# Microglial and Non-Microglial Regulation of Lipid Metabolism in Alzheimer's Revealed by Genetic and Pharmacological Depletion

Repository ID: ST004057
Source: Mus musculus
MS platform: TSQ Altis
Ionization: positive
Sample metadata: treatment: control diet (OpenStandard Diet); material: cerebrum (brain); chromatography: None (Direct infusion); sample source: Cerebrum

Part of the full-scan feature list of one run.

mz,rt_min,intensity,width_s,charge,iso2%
727.9,0.07,2.0e5,8,-,-
626.6,0.08,2.3e5,8,-,-
594.7,0.10,1.8e5,8,-,-
866.7,0.13,4.9e5,8,-,-
920.0,0.13,3.2e5,8,-,-
927.4,0.13,2.8e5,25,-,-
910.9,0.13,2.5e5,14,-,-
907.1,0.13,1.9e5,8,-,-
901.5,0.15,3.3e5,21,-,-
829.4,0.15,2.6e5,11,-,-
930.5,0.15,2.6e5,11,-,-
934.3,0.15,2.1e5,7,-,-
921.3,0.17,3.2e5,5,-,-
744.8,0.17,3.2e5,4,-,-
619.9,0.17,2.3e5,7,-,-
620.9,0.17,2.1e5,7,-,-
853.3,0.17,1.8e5,8,-,-
687.9,0.18,4.1e5,11,-,-
872.4,0.18,2.9e5,12,1,-
855.3,0.18,2.5e5,9,-,-
612.6,0.18,2.5e5,13,-,-
747.9,0.20,2.8e5,6,-,-
961.1,0.20,2.2e5,12,-,-
663.9,0.20,1.9e5,6,-,-
969.7,0.22,1.9e5,4,-,-
610.1,0.23,2.2e5,21,-,-
554.6,0.23,1.9e5,6,-,-
586.3,0.23,1.9e5,12,-,-
576.7,0.25,2.3e5,7,-,-
721.1,0.27,4.2e5,13,-,-
627.4,0.27,3.5e5,24,-,-
705.8,0.27,3.1e5,9,-,-
951.3,0.27,2.3e5,4,-,-
935.2,0.27,2.1e5,8,-,-
981.1,0.27,1.9e5,13,-,-
886.3,0.27,1.8e5,15,-,-
867.2,0.27,1.8e5,6,-,-
828.7,0.28,5.3e5,9,-,-
998.8,0.28,3.7e5,14,-,-
999.4,0.28,3.0e5,13,-,-
905.7,0.28,2.6e5,15,-,-
714.9,0.28,2.3e5,5,-,-
893.1,0.28,2.2e5,19,-,-
930.2,0.28,2.1e5,4,-,-
593.2,0.30,4.1e5,21,-,-
995.6,0.30,2.7e5,20,-,-
955.7,0.30,2.6e5,289,-,-
994.5,0.30,2.2e5,18,-,-
968.5,0.30,2.2e5,19,-,-
589.1,0.32,2.9e5,9,-,-
972.5,0.32,2.7e5,25,-,-
719.3,0.32,2.5e5,6,-,-
578.1,0.32,2.1e5,8,-,-
583.6,0.33,7.2e5,9,-,-
945.8,0.33,3.8e5,287,-,-
859.3,0.33,2.4e5,8,-,-
961.7,0.33,2.2e5,32,-,-
649.1,0.33,2.2e5,7,-,-
687.0,0.33,2.1e5,6,-,-
563.0,0.33,2.0e5,8,-,-
988.5,0.35,2.6e5,23,-,-
977.9,0.35,2.3e5,54,-,-
953.2,0.35,2.2e5,12,1,-
951.1,0.35,2.1e5,8,1,-
622.1,0.35,2.1e5,23,-,-
627.8,0.35,1.9e5,7,-,-
636.6,0.35,1.8e5,37,-,-
551.2,0.37,5.1e5,13,-,-
913.1,0.37,3.4e5,7,-,-
979.1,0.37,3.2e5,18,1,-
638.4,0.37,3.1e5,14,-,-
715.9,0.37,3.1e5,11,-,-
987.6,0.37,2.5e5,35,-,-
647.9,0.37,2.4e5,7,-,-
557.3,0.37,2.2e5,51,-,-
625.8,0.37,2.1e5,13,-,-
926.2,0.37,1.8e5,14,-,-
894.0,0.37,1.8e5,12,-,-
858.4,0.38,2.9e5,12,-,-
888.0,0.38,2.8e5,12,-,-
688.9,0.38,2.8e5,13,-,-
929.2,0.38,2.3e5,13,-,-
544.2,0.38,2.3e5,14,-,-
612.3,0.38,2.2e5,15,-,-
584.4,0.40,3.6e5,19,-,-
707.1,0.40,2.9e5,6,-,-
729.3,0.40,2.9e5,11,-,-
677.2,0.40,2.8e5,10,-,-
709.1,0.40,2.7e5,9,-,-
530.3,0.40,2.4e5,38,-,-
672.3,0.40,2.2e5,27,-,-
910.6,0.40,2.1e5,31,-,-
887.2,0.40,2.1e5,6,-,-
912.7,0.42,2.9e5,14,-,-
949.3,0.42,2.2e5,17,-,-
881.1,0.42,2.1e5,18,-,-
957.8,0.42,2.0e5,9,-,-
903.0,0.43,2.7e5,16,-,-
637.1,0.43,2.6e5,7,-,-
941.4,0.43,2.6e5,28,-,-
